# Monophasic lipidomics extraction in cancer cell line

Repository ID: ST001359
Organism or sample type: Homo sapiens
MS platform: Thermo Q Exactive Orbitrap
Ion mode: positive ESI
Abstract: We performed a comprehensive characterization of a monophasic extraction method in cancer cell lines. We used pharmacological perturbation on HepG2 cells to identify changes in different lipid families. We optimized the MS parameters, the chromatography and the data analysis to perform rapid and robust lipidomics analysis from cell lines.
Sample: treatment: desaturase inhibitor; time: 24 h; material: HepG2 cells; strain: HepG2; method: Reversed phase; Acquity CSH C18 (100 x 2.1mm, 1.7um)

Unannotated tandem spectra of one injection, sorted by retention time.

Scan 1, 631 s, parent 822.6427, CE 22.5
above 50% of base peak: 822.643. below 5%: 71.945, 133.112, 184.074, 251.297, 547.980, 631.311.

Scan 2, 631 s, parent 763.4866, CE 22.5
above 50% of base peak: 142.948. 20-50%: 184.073. 5-20%: 643.525. below 5%: 88.112, 185.077, 247.304, 284.342, 338.055, 375.255.

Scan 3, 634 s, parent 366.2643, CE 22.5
above 50% of base peak: 88.112. below 5%: 91.235.

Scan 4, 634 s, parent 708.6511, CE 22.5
above 50% of base peak: 88.112. 5-20%: 114.066. below 5%: 50.935, 122.021, 272.103, 386.188.

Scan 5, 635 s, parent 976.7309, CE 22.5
above 50% of base peak: 264.268, 616.604, 634.613. 5-20%: 126.848, 211.145, 250.254, 252.269, 282.277, 370.372, 604.598, 958.706. below 5%: 131.139, 180.128.

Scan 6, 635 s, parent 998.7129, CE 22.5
above 50% of base peak: 998.711. below 5%: 83.003, 110.963, 110.969, 149.125, 323.395, 359.692, 501.968.

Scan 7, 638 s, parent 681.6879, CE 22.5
above 50% of base peak: 88.112. below 5%: 60.081, 264.269.

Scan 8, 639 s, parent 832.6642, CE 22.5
above 50% of base peak: 832.663. 5-20%: 184.074. below 5%: 88.113, 146.943, 179.022, 182.093, 186.080, 223.991, 299.821, 789.861.

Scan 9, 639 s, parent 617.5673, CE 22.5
above 50% of base peak: 75.896, 175.055, 271.040, 589.705.

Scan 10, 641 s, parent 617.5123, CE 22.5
above 50% of base peak: 617.506. below 5%: 114.013.

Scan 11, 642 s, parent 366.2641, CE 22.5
above 50% of base peak: 88.112. below 5%: 91.232, 91.238.

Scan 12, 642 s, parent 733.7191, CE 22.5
above 50% of base peak: 88.112. 5-20%: 184.074. below 5%: 184.999, 262.249, 470.334, 479.780, 590.622, 634.558, 662.533.

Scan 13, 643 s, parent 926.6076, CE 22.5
above 50% of base peak: 806.648. below 5%: 139.060, 176.864, 350.950, 597.160, 917.672.

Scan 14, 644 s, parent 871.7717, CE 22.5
above 50% of base peak: 88.112. 5-20%: 264.269, 766.654. below 5%: 97.886, 163.851, 184.074, 189.050, 195.905, 267.083, 269.177, 355.722, 376.353, 470.305, 535.024, 586.599, 586.874, 604.600.

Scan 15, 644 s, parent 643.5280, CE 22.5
above 50% of base peak: 643.519. below 5%: 172.947, 180.904, 570.671, 590.847, 626.500.

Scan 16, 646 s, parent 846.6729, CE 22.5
above 50% of base peak: 184.073. 5-20%: 661.617, 705.574. below 5%: 86.096, 101.948, 105.986, 164.008, 246.297, 440.448, 803.557.

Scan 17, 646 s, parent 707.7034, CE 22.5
above 50% of base peak: 88.112. below 5%: 91.232, 262.253, 602.585.

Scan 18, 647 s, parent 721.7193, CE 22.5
above 50% of base peak: 102.128. below 5%: 60.081, 388.406, 602.583.

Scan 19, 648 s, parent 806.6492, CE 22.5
above 50% of base peak: 806.647. 5-20%: 184.074. below 5%: 88.112, 102.128, 188.858.

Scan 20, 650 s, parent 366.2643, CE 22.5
above 50% of base peak: 88.112. below 5%: 91.233.

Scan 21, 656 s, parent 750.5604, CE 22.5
above 50% of base peak: 88.112. below 5%: 79.921, 102.024, 102.128, 106.088, 171.145, 254.003, 300.292.

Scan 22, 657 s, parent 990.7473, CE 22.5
above 50% of base peak: 264.268, 630.618, 648.628. 20-50%: 618.617. 5-20%: 252.268, 282.280, 632.632, 972.722. below 5%: 70.069, 83.085, 87.965, 140.114, 154.132, 240.247, 354.954, 366.375, 384.384, 630.513, 744.982.

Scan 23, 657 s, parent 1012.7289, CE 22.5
above 50% of base peak: 1012.727. below 5%: 339.182, 530.523, 542.173, 766.490, 842.995, 937.964.

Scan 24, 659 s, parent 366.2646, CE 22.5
above 50% of base peak: 88.112. below 5%: 91.235.

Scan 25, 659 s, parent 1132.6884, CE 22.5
above 50% of base peak: 1012.727. below 5%: 160.140, 177.073, 407.964, 436.107, 468.709.

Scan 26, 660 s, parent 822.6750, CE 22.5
above 50% of base peak: 184.073. 5-20%: 822.671. below 5%: 88.112, 112.108, 116.150, 299.032.

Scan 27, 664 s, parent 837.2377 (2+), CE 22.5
above 50% of base peak: 357.069, 358.071, 778.619. 20-50%: 302.695, 303.817, 332.252, 356.070, 415.020, 451.453, 850.938. 5-20%: 137.499, 243.307, 269.132.

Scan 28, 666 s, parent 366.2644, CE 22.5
above 50% of base peak: 88.112. below 5%: 91.235.

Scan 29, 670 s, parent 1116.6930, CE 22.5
above 50% of base peak: 996.731. below 5%: 88.034, 94.876, 129.966, 142.862, 314.685, 331.239, 777.914.

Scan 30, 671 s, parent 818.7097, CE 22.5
above 50% of base peak: 184.073. 5-20%: 185.077, 186.078. below 5%: 86.096, 187.082.

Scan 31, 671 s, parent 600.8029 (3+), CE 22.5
above 50% of base peak: 404.848. 5-20%: 386.837, 506.293, 997.245, 1216.102. below 5%: 163.131, 181.161, 230.220, 232.547, 291.250, 415.257, 603.590.

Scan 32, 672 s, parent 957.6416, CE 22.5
above 50% of base peak: 654.615, 778.608, 837.680. 5-20%: 86.096, 164.931, 262.906, 264.269, 632.634. below 5%: 78.062, 91.924, 106.875, 265.940, 814.687.

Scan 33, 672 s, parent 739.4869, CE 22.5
above 50% of base peak: 142.948. 5-20%: 619.528. below 5%: 122.974, 124.937, 181.903, 389.060, 440.040, 473.462, 535.580, 631.824, 696.580.

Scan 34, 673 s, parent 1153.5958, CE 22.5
above 50% of base peak: 837.682. 20-50%: 778.607. 5-20%: 837.838, 957.631. below 5%: 93.076, 154.158, 157.084, 515.584, 654.615, 785.224.

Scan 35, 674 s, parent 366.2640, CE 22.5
above 50% of base peak: 88.112. below 5%: 91.235.

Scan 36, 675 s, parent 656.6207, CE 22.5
above 50% of base peak: 60.081. 20-50%: 59.061, 91.233. below 5%: 73.376, 81.271, 189.696.

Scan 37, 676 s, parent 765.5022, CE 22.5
above 50% of base peak: 142.948. 20-50%: 102.128. 5-20%: 645.538. below 5%: 60.893, 64.963, 65.041, 88.112, 94.937, 103.132, 195.229, 507.671.

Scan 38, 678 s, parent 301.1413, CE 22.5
above 50% of base peak: 301.142. 5-20%: 91.232. below 5%: 50.007, 54.304, 66.231, 69.706, 91.237, 117.195, 138.324, 149.752, 180.388, 202.362, 261.018.

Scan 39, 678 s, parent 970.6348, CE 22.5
above 50% of base peak: 850.675. below 5%: 111.955, 465.187, 612.898, 850.523, 917.327.

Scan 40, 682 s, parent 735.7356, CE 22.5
above 50% of base peak: 88.112. below 5%: 102.128, 184.074, 264.269.
